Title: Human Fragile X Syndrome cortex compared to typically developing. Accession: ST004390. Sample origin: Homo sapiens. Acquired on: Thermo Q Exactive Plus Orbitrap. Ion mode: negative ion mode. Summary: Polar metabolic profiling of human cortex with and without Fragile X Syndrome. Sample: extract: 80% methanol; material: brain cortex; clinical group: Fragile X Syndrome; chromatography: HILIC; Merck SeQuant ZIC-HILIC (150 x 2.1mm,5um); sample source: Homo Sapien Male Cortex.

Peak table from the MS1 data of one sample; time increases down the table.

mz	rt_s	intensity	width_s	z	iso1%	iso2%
274.074	367	2.4e5	13	-	-	-
302.069	367	1.6e5	16	-	-	-
273.078	367	6.4e4	13	-	-	-
99.007	368	2.0e5	35	-	-	-
98.035	368	1.6e5	17	-	-	-
124.985	368	1.5e5	6	-	-	-
84.044	368	9.5e4	24	-	-	-
190.035	368	7.1e4	23	-	-	-
313.066	368	4.6e4	11	-	-	-
155.107	368	3.4e4	22	-	-	-
116.034	369	3.5e5	19	-	-	-
74.023	369	3.2e5	30	-	-	-
124.986	369	2.1e5	9	-	-	-
292.011	369	1.9e5	13	1	28	4
154.061	369	1.0e5	23	-	-	-
100.039	369	8.9e4	36	-	-	-
294.027	369	8.8e4	14	-	-	-
340.014	369	5.1e4	22	1	10	-
78.966	369	4.7e4	23	-	-	-
164.115	369	4.1e4	107	-	-	-
112.987	369	4.0e4	23	-	-	-
168.027	369	3.6e4	9	-	-	-
83.032	369	3.4e4	19	-	-	-
125.990	371	2.9e5	9	-	-	-
174.016	371	1.4e5	26	-	-	-
104.034	371	8.3e4	25	-	-	-
74.992	371	6.6e4	43	-	-	-
317.019	372	3.4e5	24	-	-	-
370.093	372	3.6e4	12	-	-	-
249.079	372	7.6e4	14	-	-	-
124.994	374	2.4e5	7	-	-	-
126.904	374	1.1e5	26	-	-	-
137.035	374	8.7e4	23	-	-	-
225.024	374	8.7e4	16	-	-	-
96.976	374	6.8e4	9	-	-	-
382.093	374	3.8e4	13	-	-	-
325.071	374	3.8e4	10	-	-	-
84.008	374	3.4e4	9	-	-	-
319.084	374	3.3e4	13	-	-	-
255.035	374	5.5e4	14	-	-	-
224.034	374	4.0e4	10	-	-	-
126.994	375	3.5e5	9	-	-	-
124.986	375	3.2e5	9	-	-	-
125.003	375	1.2e5	7	-	-	-
124.974	375	1.0e5	6	-	-	-
128.045	375	4.3e4	16	-	-	-
283.030	375	4.2e4	12	-	-	-
93.044	375	3.7e4	27	-	-	-
250.990	375	1.8e5	12	1	8	12
315.039	376	3.0e5	13	-	-	-
346.082	376	1.7e5	24	-	-	-
95.979	376	1.5e5	191	-	-	-
350.034	376	1.4e5	9	1	10	-
315.003	376	1.2e5	12	-	-	-
274.968	376	1.1e5	13	-	-	-
124.944	376	1.0e5	9	-	-	-
144.957	376	8.6e4	20	-	-	-
124.981	376	6.9e4	17	-	-	-
81.952	376	6.4e4	24	-	-	-
306.943	376	5.9e4	16	-	-	-
273.976	376	5.8e4	12	-	-	-
206.163	376	4.8e4	56	-	-	-
148.062	376	4.1e4	19	-	-	-
324.953	376	4.0e4	19	-	-	-
568.934	376	3.8e4	12	-	-	-
294.954	376	3.8e4	14	-	-	-
109.039	378	3.1e5	6	-	-	-
121.028	378	3.1e5	29	-	-	-
132.055	378	3.0e5	6	-	-	-
145.051	378	2.2e5	6	-	-	-
83.024	378	1.8e5	6	-	-	-
91.029	378	1.3e5	10	-	-	-
110.035	378	8.1e4	13	-	-	-
122.035	378	7.6e4	6	-	-	-
105.045	378	7.3e4	6	-	-	-
157.051	378	6.8e4	4	-	-	-
222.098	378	6.0e4	16	-	-	-
399.108	378	5.7e4	16	-	-	-
398.958	378	3.8e4	10	-	-	-
86.023	378	3.7e4	10	-	-	-
94.029	378	3.7e4	10	-	-	-
336.079	378	7.6e4	20	1	9	-
185.021	379	1.0e5	29	-	-	-
146.972	379	1.0e5	22	-	-	-
420.953	379	9.7e4	10	-	-	-
80.964	379	8.8e4	129	-	-	-
108.975	379	5.9e4	17	-	-	-
153.091	379	5.2e4	50	-	-	-
96.984	379	4.4e4	24	-	-	-
318.022	379	3.8e4	8	-	-	-
323.025	379	3.5e4	13	-	-	-
551.013	380	4.4e4	13	1	33	-
101.023	381	2.2e5	26	-	-	-
122.975	381	1.6e5	22	-	-	-
288.946	381	8.3e4	15	-	-	-
96.975	381	7.8e4	13	-	-	-
602.181	381	5.3e4	15	-	-	-
298.957	381	5.0e4	23	-	-	-
155.107	381	4.0e4	43	-	-	-
124.986	382	2.7e5	6	-	-	-
